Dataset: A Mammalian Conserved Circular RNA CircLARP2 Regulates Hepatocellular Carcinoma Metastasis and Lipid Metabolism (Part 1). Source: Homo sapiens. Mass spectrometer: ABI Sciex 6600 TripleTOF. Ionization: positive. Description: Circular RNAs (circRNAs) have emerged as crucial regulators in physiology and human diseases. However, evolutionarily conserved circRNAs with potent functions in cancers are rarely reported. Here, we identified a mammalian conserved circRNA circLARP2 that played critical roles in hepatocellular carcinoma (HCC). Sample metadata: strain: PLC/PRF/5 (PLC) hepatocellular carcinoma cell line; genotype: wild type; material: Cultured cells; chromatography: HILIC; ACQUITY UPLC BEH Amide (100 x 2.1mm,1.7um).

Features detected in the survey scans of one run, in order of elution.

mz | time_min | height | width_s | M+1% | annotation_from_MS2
268.103 | 0.81 | 1.6e8 | 4 | 11 | C10H13N5O4 [M+H]+
204.123 | 0.83 | 4.2e7 | 6 | 11 | C9H18NO4+
218.211 | 0.90 | 1.6e8 | 5 | 13 | C12H28NO2+
262.237 | 0.90 | 7.6e7 | 5 | 16 | C14H32NO3+
290.268 | 0.97 | 1.2e8 | 7 | 17 |
246.242 | 0.98 | 3.8e8 | 7 | 15 | C14H32NO2+
226.146 | 1.01 | 6.1e7 | 6 | - |
376.258 | 1.02 | 6.2e7 | 5 | 20 |
227.154 | 1.02 | 4.8e7 | 5 | 17 |
225.138 | 1.08 | 2.9e8 | 8 | 15 | C15H17N2+
362.325 | 1.09 | 2.9e8 | 6 | 24 |
318.299 | 1.09 | 1.4e9 | 6 | 19 |
406.351 | 1.09 | 3.8e7 | 6 | 21 |
384.307 | 1.09 | 2.9e7 | 6 | 23 |
275.276 | 1.11 | 6.2e8 | 6 | - |
256.263 | 1.11 | 7.8e7 | 7 | 19 |
320.306 | 1.11 | 2.9e7 | 6 | - |
274.273 | 1.13 | 3.6e9 | 6 | - |
276.280 | 1.13 | 5.4e7 | 6 | - |
230.247 | 1.14 | 6.6e7 | 6 | 16 |
340.281 | 1.15 | 4.1e7 | 7 | - |
290.268 | 1.20 | 5.0e7 | 7 | - | C16H36NO3+
288.289 | 1.21 | 3.2e7 | 7 | 17 |
272.257 | 1.24 | 3.0e7 | 5 | 16 | C16H34NO2+
346.330 | 1.32 | 4.7e8 | 6 | 21 |
390.356 | 1.32 | 1.1e8 | 6 | 23 |
302.304 | 1.35 | 1.2e9 | 7 | 20 |
372.310 | 1.41 | 3.8e7 | 7 | 21 |
568.338 | 1.45 | 4.2e7 | 6 | 32 | LPC 22:6, C30H50NO7P [M+H]+
494.323 | 1.46 | 6.2e7 | 8 | 29 |
282.278 | 1.73 | 4.4e7 | 7 | 19 |
418.388 | 1.73 | 4.0e7 | 7 | 28 |
374.362 | 1.76 | 1.8e8 | 8 | 23 |
330.335 | 1.79 | 6.0e8 | 7 | 21 |
429.260 | 1.79 | 1.4e8 | 8 | 26 |
452.336 | 1.79 | 1.1e8 | 17 | 28 | C26H46NO5+
530.346 | 1.86 | 2.3e8 | 10 | 38 | C31H48NO6+
485.288 | 1.86 | 1.0e8 | 10 | 34 | C29H41O6+
400.341 | 1.86 | 1.0e8 | 9 | 23 | CAR 16:0, C23H45NO4 [M+H]+
507.270 | 1.86 | 6.0e7 | 10 | 28 |
400.377 | 1.86 | 5.5e7 | 9 | - | C24H50NO3+
523.244 | 1.86 | 3.8e7 | 10 | 32 |
502.315 | 1.86 | 3.6e7 | 9 | 32 | C29H44NO6+
496.338 | 1.90 | 2.2e8 | 8 | 27 | LPC 16:0, C24H50NO7P [M+H]+
356.351 | 1.92 | 1.9e8 | 9 | 24 |
426.356 | 1.94 | 6.7e7 | 9 | 28 | CAR 18:1, C25H47NO4 [M+H]+
544.336 | 1.97 | 3.5e7 | 8 | 29 |
522.354 | 1.98 | 3.0e8 | 10 | 30 | LPC 18:1, C26H52NO7P [M+H]+
450.320 | 2.01 | 3.7e7 | 8 | 29 | C26H44NO5+
480.344 | 2.10 | 3.9e7 | 9 | 27 | C24H51NO6P+
280.263 | 2.24 | 3.4e7 | 6 | 20 | C18H34NO+
358.367 | 2.55 | 1.0e8 | 9 | 24 |
524.370 | 2.67 | 3.2e7 | 11 | 30 | LPC 18:0, C26H54NO7P [M+H]+
256.263 | 2.78 | 4.0e7 | 7 | 18 |
282.278 | 2.93 | 3.1e8 | 8 | 20 |
563.550 | 2.93 | 3.8e7 | 7 | 40 | C36H71N2O2+
304.260 | 2.97 | 3.8e7 | 7 | 17 |
413.265 | 4.70 | 2.5e8 | 11 | 26 |
391.283 | 4.70 | 1.3e8 | 9 | 27 |
436.341 | 4.70 | 8.0e7 | 12 | 29 |
803.541 | 4.70 | 5.0e7 | 9 | 57 |
454.291 | 4.70 | 4.3e7 | 11 | 29 |
429.239 | 4.70 | 2.8e7 | 11 | 26 |
360.322 | 6.21 | 7.1e7 | 8 | 25 |
338.341 | 6.24 | 4.6e8 | 8 | 24 | C22H44NO+
675.674 | 6.24 | 9.3e7 | 7 | 52 | C44H87N2O2+
321.314 | 6.24 | 2.9e7 | 7 | 22 | C22H41O+
1356.797 | 7.61 | 3.2e7 | 8 | 75 | C65H118N3O26+
697.523 | 7.80 | 9.3e7 | 9 | 42 | C37H75N2NaO6P+
675.541 | 7.81 | 4.3e8 | 8 | 42 | C37H75N2O6P [M+H]+
778.536 | 7.84 | 1.2e8 | 8 | 51 | C44H76NO8P [M+H]+
678.505 | 7.93 | 5.3e8 | 9 | 40 | C36H72NO8P [M+H]+
700.487 | 7.93 | 6.4e7 | 7 | 41 |
701.557 | 8.02 | 7.4e8 | 8 | 43 | C39H77N2O6P [M+H]+
804.551 | 8.02 | 2.0e8 | 8 | 52 | C46H79NO8P+
723.539 | 8.02 | 1.2e8 | 8 | 44 | C39H77N2NaO6P+
726.502 | 8.10 | 9.1e7 | 8 | 38 |
704.520 | 8.11 | 1.1e9 | 12 | 42 | PC 30:1, C38H74NO8P [M+H]+
512.502 | 8.11 | 3.1e8 | 8 | 36 | C32H66NO3+
754.536 | 8.20 | 1.7e8 | 7 | 46 |
599.502 | 8.20 | 1.2e8 | 7 | 42 |
575.502 | 8.20 | 4.0e7 | 9 | 40 |
730.536 | 8.27 | 1.6e9 | 13 | 44 | C40H77NO8P+
728.520 | 8.27 | 3.8e7 | 9 | 43 | C40H75NO8P+
625.517 | 8.29 | 2.8e8 | 8 | 42 | C41H69O4+
394.346 | 8.29 | 1.9e8 | 6 | 31 |
885.546 | 8.29 | 3.8e7 | 8 | 55 | C47H81O13P [M+H]+
902.572 | 8.30 | 4.2e7 | 9 | 58 | PI 38:5, C47H81O13P [M+NH4]+
830.567 | 8.30 | 3.9e7 | 12 | 51 |
677.557 | 8.32 | 5.7e7 | 7 | 46 | C37H77N2O6P [M+H]+
780.551 | 8.35 | 2.2e8 | 8 | 52 | C44H78NO8P [M+H]+
762.505 | 8.35 | 4.2e7 | 6 | 42 | C43H73NO8P+
692.521 | 8.35 | 3.4e7 | 9 | 42 | C37H75NO8P+
752.518 | 8.43 | 6.2e7 | 10 | 44 | C40H76NO8P [M+Na]+
808.569 | 8.46 | 3.2e7 | 9 | 50 |
689.557 | 8.50 | 6.5e8 | 8 | 42 |
711.539 | 8.50 | 8.1e7 | 8 | 43 |
792.551 | 8.50 | 7.8e7 | 7 | 49 | C45H79NO8P+
756.551 | 8.54 | 4.5e8 | 24 | 48 |
778.533 | 8.54 | 3.1e7 | 22 | 43 | C42H78NO8P [M+Na]+
